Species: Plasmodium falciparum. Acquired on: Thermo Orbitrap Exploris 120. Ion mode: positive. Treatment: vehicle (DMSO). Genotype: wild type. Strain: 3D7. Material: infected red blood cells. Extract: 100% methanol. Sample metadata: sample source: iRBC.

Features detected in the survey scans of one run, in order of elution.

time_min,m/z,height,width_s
9.57,170.092,2.5e5,38
9.59,194.085,7.3e5,52
9.59,189.123,5.7e5,13
9.59,633.263,5.7e5,12
9.59,500.297,3.6e5,14
9.59,229.182,3.1e5,27
9.60,733.256,6.3e5,13
9.60,223.075,4.8e5,11
9.60,216.123,4.6e5,12
9.60,300.155,3.0e5,20
9.60,300.203,2.5e5,37
9.60,161.092,2.4e5,12
9.62,212.102,8.9e5,74
9.62,445.165,8.3e5,34
9.62,679.550,5.3e5,64
9.62,332.076,4.7e5,13
9.62,512.239,2.5e5,15
9.62,285.743,2.4e5,32
9.64,428.178,1.2e6,14
9.64,207.098,3.8e5,14
9.64,570.423,3.7e5,13
9.64,796.589,3.3e5,12
9.65,147.076,4.1e5,16
9.65,243.109,3.7e5,15
9.67,152.057,2.5e6,6
9.68,149.128,6.6e5,66
9.68,274.092,6.1e5,17
9.68,301.151,5.6e5,12
9.68,174.039,4.5e5,12
9.70,278.117,1.3e6,18
9.70,147.113,4.3e5,26
9.71,472.376,2.5e5,81
9.73,648.122,2.9e5,11
9.73,469.339,2.7e5,157
9.73,340.747,2.6e5,8
9.73,391.183,2.6e5,17
9.74,344.091,2.0e6,16
9.74,245.186,8.1e5,43
9.74,322.188,4.7e5,19
9.74,375.239,2.8e5,91
